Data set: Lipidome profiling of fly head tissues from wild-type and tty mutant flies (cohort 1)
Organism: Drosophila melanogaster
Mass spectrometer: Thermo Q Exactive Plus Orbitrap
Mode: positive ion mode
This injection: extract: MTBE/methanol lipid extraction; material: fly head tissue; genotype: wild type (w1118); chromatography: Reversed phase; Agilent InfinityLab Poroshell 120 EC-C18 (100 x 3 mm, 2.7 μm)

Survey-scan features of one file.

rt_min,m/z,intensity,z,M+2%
6.48,476.192,1.5e6,1,4
6.48,459.165,1.5e6,1,-
6.54,425.157,9.2e5,1,-
6.61,376.259,2.6e6,1,-
6.62,393.286,7.3e6,1,3
6.62,477.380,5.0e6,1,4
6.62,463.364,3.3e6,1,4
6.63,409.162,1.6e6,1,4
6.64,387.180,1.5e7,1,3
6.64,404.206,1.4e7,1,3
6.64,432.238,3.6e6,1,-
6.67,474.285,2.5e6,1,5
6.67,488.300,9.5e5,-,-
6.70,319.186,9.4e5,1,1
7.42,458.181,2.1e6,1,5
7.53,392.254,9.2e5,1,-
7.56,493.375,9.1e5,1,4
7.70,387.193,5.0e6,1,2
7.70,409.175,7.4e5,1,3
7.83,616.176,3.4e6,1,8
7.93,316.321,1.5e6,1,-
7.99,313.321,1.8e6,1,2
8.04,430.888,2.8e6,-,-
8.08,432.885,2.2e6,-,-
8.09,428.891,1.5e6,1,-
8.09,434.882,9.6e5,1,24
8.09,447.915,8.4e5,-,-
8.18,343.154,4.9e6,1,2
8.18,360.180,2.1e6,1,2
8.18,430.259,1.5e6,1,4
8.18,365.136,1.3e6,-,-
8.18,752.515,1.1e6,1,11
8.18,520.267,9.9e5,1,5
8.18,444.274,8.3e5,-,-
8.18,388.212,7.9e5,1,-
8.19,372.311,1.3e6,1,3
8.24,708.489,1.1e6,1,11
8.27,664.463,1.3e6,1,-
8.33,620.436,1.2e6,1,8
8.38,337.273,7.3e5,1,-
8.41,576.410,1.1e6,1,7
8.41,308.279,1.0e6,1,-
8.44,486.355,1.0e6,1,-
8.45,398.326,2.9e6,-,-
8.45,500.371,1.2e6,1,5
8.45,597.303,1.2e6,-,-
8.47,399.250,4.5e6,1,2
8.47,532.384,8.6e5,-,-
8.47,399.329,7.7e5,1,-
8.50,361.222,6.6e7,1,2
8.50,378.248,2.6e7,1,2
8.50,448.327,1.1e7,1,-
8.50,383.203,9.8e6,1,2
8.50,462.342,6.3e6,1,4
8.50,406.280,4.6e6,1,-
8.50,743.418,2.5e6,1,11
8.50,434.311,1.6e6,1,-
8.50,399.178,9.6e5,1,9
8.54,522.282,2.1e6,1,-
8.58,468.308,2.3e6,-,-
8.69,426.261,3.7e6,1,3
8.69,518.324,7.7e5,1,6
8.73,424.342,7.3e6,1,-
8.79,476.277,5.1e6,1,4
8.81,516.306,9.0e5,1,5
8.82,494.324,9.3e6,1,4
8.84,485.287,8.3e5,1,-
8.93,452.277,2.2e7,1,3
8.93,474.259,2.2e6,1,-
8.94,581.308,7.3e5,-,-
8.95,524.298,1.7e6,1,5
8.97,400.342,9.4e6,-,-
8.97,403.232,2.9e6,1,-
9.00,401.345,2.4e6,-,-
9.10,440.277,8.8e5,-,-
9.12,520.340,1.6e7,1,5
9.12,301.237,1.3e6,1,2
9.13,304.248,2.6e6,1,1
9.15,542.321,1.9e6,-,-
9.23,478.293,5.2e7,1,4
9.23,426.357,1.6e7,1,4
9.23,955.578,1.5e6,1,16
9.24,500.274,4.4e6,1,4
9.33,466.293,9.6e5,-,-
9.41,336.326,1.4e6,-,-
9.43,496.340,1.8e7,1,4
9.51,518.322,2.2e6,-,-
9.51,371.204,9.7e5,-,-
9.54,476.275,4.7e6,1,-
9.54,454.293,5.6e7,1,4
9.54,370.201,4.0e6,-,-
9.54,907.578,1.9e6,1,15
9.54,353.174,1.1e6,1,-
9.54,375.156,7.2e5,1,-
9.64,522.355,1.3e7,1,5
9.64,529.399,6.1e6,1,5
9.64,544.337,1.5e6,1,5
9.65,303.253,1.2e6,1,-
9.66,352.321,1.7e6,1,-
9.66,464.292,8.0e5,1,6
9.69,450.277,8.7e5,-,-
9.73,933.594,1.0e6,1,13
9.74,487.352,7.2e5,1,-
9.75,482.314,2.0e6,1,-
9.77,959.609,1.4e6,1,16
9.78,480.308,5.0e7,1,-
9.78,315.174,1.5e7,1,3
9.78,337.156,9.7e5,-,-
9.79,468.309,8.6e5,-,-
9.80,360.232,1.0e6,1,5
9.80,502.290,4.7e6,1,4
9.86,428.373,2.4e6,1,4
9.88,329.268,1.6e6,1,-
9.89,351.250,9.5e5,1,-
10.17,654.332,3.6e7,1,8
10.17,637.305,1.9e7,1,8
10.17,738.425,6.2e6,1,-
10.17,724.410,5.5e6,1,10
10.17,659.286,3.6e6,1,8
10.17,682.363,3.5e6,1,-
10.19,654.833,8.9e5,1,-
10.30,524.371,2.1e6,1,5
10.30,429.336,1.5e6,1,-
10.41,440.410,1.6e6,1,-
10.42,482.324,1.1e7,1,4
10.44,504.306,1.8e6,1,4
10.53,541.367,9.6e5,1,5
10.56,301.214,2.1e6,1,2
10.57,313.274,8.1e5,1,2
10.58,353.266,9.9e5,1,2
10.59,331.284,1.5e6,1,2
10.61,327.174,8.7e5,1,3
10.62,315.174,7.2e5,1,-
10.71,456.405,2.1e6,-,-
10.76,357.300,1.5e6,1,3
10.76,379.282,9.8e5,1,2
10.76,374.327,9.0e5,1,3
10.87,468.345,5.7e6,1,4
10.87,490.327,1.2e6,-,-
10.87,517.367,8.6e5,1,6
11.06,303.230,2.7e6,1,-
11.06,543.383,1.4e6,1,6
11.09,419.237,1.6e6,1,-
11.32,986.488,9.8e5,1,23
11.33,972.473,1.5e6,1,23
11.34,930.426,1.2e6,1,19
11.35,902.395,7.4e6,1,18
11.35,907.349,2.1e6,1,17
11.35,389.318,1.4e6,1,32
11.35,406.344,1.1e6,1,32
11.36,885.368,5.7e6,1,18
11.40,310.310,1.7e6,1,-
11.45,359.316,1.9e6,1,2
11.45,376.342,1.1e6,1,2
11.45,381.297,9.7e5,1,-
11.45,341.305,7.7e5,1,-
11.49,432.332,1.5e6,-,-
11.54,395.331,1.5e6,1,5
11.54,377.320,8.5e5,1,5
11.55,484.436,5.4e6,1,5
11.58,872.528,1.6e6,1,-
11.62,311.294,1.6e6,1,3
11.64,315.229,1.1e6,-,-
11.67,780.481,2.4e7,1,14
11.67,310.274,7.8e6,1,3
11.67,802.462,3.5e6,1,12
11.67,336.326,2.5e6,1,3
11.67,496.376,1.0e6,1,-
11.72,848.528,1.4e6,1,-
11.72,468.441,1.2e6,1,-
11.74,413.266,1.1e6,1,-
11.75,478.389,3.2e6,1,-
11.76,436.342,1.3e6,1,-
11.77,391.284,1.4e7,1,3
11.77,492.405,2.1e6,-,-
11.81,756.481,2.6e6,1,12
11.81,393.297,1.2e6,1,-
11.81,829.483,8.5e5,1,-
11.82,371.315,1.7e7,1,3
11.82,824.528,3.2e6,1,15
11.82,388.342,2.9e6,1,3
11.82,416.373,1.6e6,1,-
11.82,807.501,1.6e6,-,-
11.82,472.436,1.4e6,1,5
11.84,326.313,9.5e5,-,-
11.87,874.544,1.4e7,1,15
11.87,325.310,3.8e6,-,-
11.87,458.420,2.4e6,-,-
11.87,879.499,2.3e6,1,15
11.87,808.505,7.5e5,-,-
11.88,597.488,5.0e6,1,9
11.88,857.517,4.4e6,1,15
11.88,547.472,2.8e6,1,9
11.93,445.331,1.8e6,1,5
11.93,732.481,1.2e6,1,11
11.94,736.512,1.4e6,1,11
11.97,782.497,5.9e7,1,13
11.97,650.475,5.4e6,1,8
11.97,804.478,2.8e6,1,9
12.01,332.237,1.4e6,1,-
